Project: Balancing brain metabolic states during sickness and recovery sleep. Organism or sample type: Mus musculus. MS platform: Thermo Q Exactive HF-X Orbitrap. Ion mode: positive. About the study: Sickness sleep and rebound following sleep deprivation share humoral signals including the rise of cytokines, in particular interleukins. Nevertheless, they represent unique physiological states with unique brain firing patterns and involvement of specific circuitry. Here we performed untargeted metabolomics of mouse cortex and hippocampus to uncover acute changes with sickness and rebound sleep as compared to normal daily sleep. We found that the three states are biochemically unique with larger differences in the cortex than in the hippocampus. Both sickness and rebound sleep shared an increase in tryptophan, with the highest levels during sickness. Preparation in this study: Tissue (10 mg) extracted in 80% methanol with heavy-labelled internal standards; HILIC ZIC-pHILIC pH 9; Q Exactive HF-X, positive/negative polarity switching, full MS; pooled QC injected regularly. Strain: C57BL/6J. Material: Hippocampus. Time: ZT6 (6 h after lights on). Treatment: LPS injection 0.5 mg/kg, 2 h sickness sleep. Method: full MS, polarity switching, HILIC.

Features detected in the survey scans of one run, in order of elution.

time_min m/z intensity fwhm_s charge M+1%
20.23 128.1069 4.7e6 21 - -
20.25 124.0869 4.3e6 20 - -
20.27 176.0553 1.5e6 147 - -
20.31 114.0662 3.2e6 20 - -
20.32 239.1388 3.0e6 8 - -
20.34 85.0760 1.4e6 5 - -
20.34 110.0712 2.7e5 5 - -
20.40 194.0845 1.4e6 24 - -
20.50 239.1387 3.4e6 10 - -
20.54 85.0760 8.7e5 5 - -
20.54 110.0712 4.4e5 7 - -
20.57 98.0712 1.2e6 6 - -
20.57 73.0760 5.1e5 6 - -
20.57 140.0818 5.1e5 5 - -
20.57 112.0869 4.4e5 6 - -
20.57 84.0556 4.4e5 6 - -
20.57 87.0553 3.4e5 7 - -
20.61 85.0760 5.7e5 5 - -
20.63 239.1388 3.6e6 9 - -
20.76 85.0760 4.7e5 5 - -
20.80 98.0713 8.4e5 14 - -
20.84 239.1388 4.0e6 20 - -
20.88 194.0845 1.3e6 15 - -
20.96 85.0760 5.2e5 5 - -
20.96 110.0713 4.3e5 5 - -
20.96 112.0869 3.9e5 9 - -
20.98 114.0662 3.3e6 171 - -
21.03 194.0844 1.3e6 8 - -
21.11 140.0817 3.3e5 6 - -
21.11 73.0759 2.8e5 6 - -
21.13 98.0712 8.8e5 5 - -
21.13 85.0760 7.5e5 5 - -
21.13 112.0869 7.5e5 5 - -
21.13 110.0712 6.1e5 5 - -
21.13 122.0712 4.8e5 5 - -
21.13 97.0760 4.1e5 5 - -
21.17 194.0845 1.4e6 8 - -
21.26 85.0760 7.8e5 5 - -
21.34 85.0760 4.0e6 5 - -
21.34 83.0603 2.4e6 10 - -
21.34 99.0553 9.9e5 5 - -
21.34 103.0866 9.0e5 5 - -
21.34 110.0712 7.8e5 10 - -
21.34 84.0556 6.5e5 11 - -
21.34 76.0392 5.6e5 9 - -
21.34 119.0815 4.0e5 14 - -
21.34 101.0346 3.5e5 5 - -
21.34 84.0808 3.4e5 9 - -
21.36 98.0712 1.9e6 10 - -
21.36 112.0869 1.1e6 6 - -
21.36 126.0661 3.9e5 10 - -
21.36 125.0821 3.2e5 10 - -
21.36 128.0819 3.0e5 10 - -
21.40 239.1388 4.7e6 25 - -
21.40 87.0917 4.5e5 7 - -
21.40 87.0553 3.1e5 11 - -
21.42 85.0759 2.8e6 5 - -
21.42 74.0600 7.9e5 324 - -
21.45 140.0818 9.0e5 10 - -
21.45 113.0708 7.6e5 24 - -
21.45 137.0821 6.4e5 6 - -
21.45 136.0868 4.3e5 9 - -
21.45 179.0926 4.0e5 6 - -
21.45 138.0661 4.0e5 5 - -
21.45 152.0818 3.7e5 5 - -
21.45 123.0664 3.3e5 11 - -
21.45 154.0974 2.8e5 7 - -
21.45 141.0770 2.8e5 13 - -
21.53 122.0711 4.9e5 5 - -
21.53 111.0915 3.0e5 10 - -
21.55 85.0759 2.5e6 3 - -
21.55 112.0867 1.1e6 3 - -
21.55 126.1024 7.3e5 7 - -
21.55 97.0759 6.0e5 5 - -
21.55 103.0864 5.5e5 7 - -
21.55 151.0979 4.3e5 17 - -
21.55 153.1132 3.2e5 6 - -
21.68 98.0712 1.2e6 5 - -
21.68 84.0556 7.6e5 5 - -
21.68 140.0817 7.0e5 5 - -
21.68 112.0868 6.9e5 5 - -
21.68 85.0759 5.6e5 5 - -
21.68 123.0664 4.4e5 7 - -
21.68 73.0759 4.3e5 5 - -
21.68 165.0770 3.5e5 9 - -
21.68 136.0869 2.9e5 5 - -
21.70 239.1387 4.8e6 21 - -
21.70 194.0844 1.6e6 29 - -
21.85 110.0712 3.6e5 9 - -
21.93 125.0709 3.6e6 240 - -
21.93 85.0760 1.4e6 5 - -
21.93 103.0866 3.3e5 8 - -
21.97 239.1388 4.8e6 16 - -
21.97 194.0846 1.7e6 6 - -
22.01 137.0822 3.3e5 6 - -
22.01 123.0665 3.1e5 8 - -
22.12 98.0713 2.2e6 5 - -
22.12 73.0760 1.1e6 5 - -
22.12 112.0869 9.5e5 5 - -
22.12 140.0818 7.2e5 5 - -
22.12 84.0556 5.6e5 5 - -
22.12 137.0822 5.0e5 6 - -
22.12 179.0926 3.8e5 6 - -
22.12 89.0709 3.6e5 5 - -
22.12 126.0661 3.5e5 5 - -
22.12 156.0768 3.3e5 5 - -
22.12 128.0818 3.3e5 7 - -
22.12 123.0665 3.2e5 6 - -
22.12 152.0818 3.1e5 5 - -
22.12 165.0771 3.1e5 7 - -
22.12 167.0927 2.8e5 7 - -
22.12 138.0661 2.7e5 5 - -
22.31 85.0760 1.9e6 5 - -
22.31 110.0712 6.6e5 5 - -
22.31 103.0865 5.2e5 7 - -
22.31 84.0556 5.0e5 6 - -
22.31 97.0760 3.9e5 5 - -
22.31 125.0821 3.0e5 6 - -
22.31 87.0553 2.8e5 6 - -
22.33 239.1388 4.8e6 19 - -
22.33 194.0845 1.9e6 19 - -
22.33 98.0712 1.4e6 5 - -
22.33 112.0869 9.1e5 3 - -
22.33 140.0818 7.1e5 3 - -
22.33 137.0822 5.2e5 7 - -
22.33 122.0712 4.8e5 5 - -
22.33 179.0927 3.5e5 7 - -
22.33 165.0771 2.9e5 11 - -
22.33 126.1025 2.8e5 8 - -
22.33 138.0662 2.8e5 6 - -
22.39 239.1388 4.4e6 5 - -
22.43 176.0553 1.3e6 37 - -
22.43 73.0760 4.8e5 5 - -
22.43 140.0818 4.2e5 6 - -
22.49 194.0845 2.1e6 9 - -
22.54 194.0845 2.2e6 9 - -
22.58 85.0759 1.4e6 5 - -
22.58 98.0712 9.9e5 5 - -
22.58 112.0868 5.1e5 5 - -
22.58 103.0865 4.3e5 3 - -
22.64 104.0705 2.9e6 125 - -
22.70 85.0760 5.3e5 5 - -
22.83 98.0712 1.1e6 5 - -
22.83 112.0868 1.1e6 5 - -
22.83 85.0760 9.4e5 5 - -
22.83 110.0712 7.3e5 5 - -
22.83 122.0712 6.2e5 5 - -
22.83 97.0760 5.4e5 5 - -
22.83 212.0982 3.6e5 5 - -
22.83 136.0869 3.4e5 5 - -
22.91 194.0845 2.5e6 16 - -
22.92 239.1388 4.9e6 49 - -
22.92 171.1127 3.8e6 119 - -
22.92 104.0705 3.4e6 25 - -
23.04 176.0553 1.3e6 105 - -
23.13 104.0705 3.4e6 5 - -
23.19 98.0712 3.7e6 5 - -
23.19 112.0869 2.0e6 5 - -
23.19 140.0818 1.5e6 5 - -
23.19 110.0712 1.3e6 5 - -
23.19 137.0821 1.3e6 6 - -
23.19 122.0712 1.2e6 5 - -
23.19 84.0556 8.7e5 5 - -
23.19 113.0709 7.9e5 5 - -
23.19 126.0661 7.7e5 5 - -
23.19 97.0760 7.7e5 5 - -
23.19 136.0869 6.9e5 6 - -
23.19 123.0664 6.7e5 8 - -
23.19 151.0971 6.6e5 5 - -
23.19 152.0818 6.6e5 5 - -
23.19 165.0770 5.7e5 11 - -
23.19 138.0661 5.4e5 5 - -
23.19 95.0603 5.3e5 5 - -
23.19 125.0821 4.8e5 5 - -
23.19 85.0760 4.7e5 5 - -
23.19 102.0661 3.8e5 5 - -
23.19 150.0661 3.7e5 5 - -
23.19 176.0926 3.6e5 5 - -
23.19 117.0658 3.2e5 8 - -
23.19 127.0866 3.2e5 5 - -
23.19 87.0553 2.8e5 6 - -
23.19 100.0505 2.8e5 5 - -
23.19 209.1033 2.7e5 6 - -
23.23 104.0705 3.5e6 6 - -
23.25 130.1590 1.7e6 100 - -
23.29 239.1388 4.4e6 6 - -
23.29 171.1127 4.1e6 7 - -
23.31 104.0705 3.2e6 6 - -
23.31 85.0760 3.8e5 5 - -
23.33 124.0967 1.8e6 189 - -
23.42 98.0712 7.5e5 5 - -
23.42 112.0869 6.1e5 5 - -
23.50 194.0845 3.1e6 25 - -
23.52 98.0712 8.8e5 8 - -
23.52 112.0869 8.7e5 5 - -
23.52 85.0760 7.5e5 5 - -
23.52 110.0712 5.7e5 5 - -
23.52 122.0712 4.7e5 5 - -
23.52 97.0760 3.4e5 5 - -
23.52 136.0869 2.8e5 5 - -
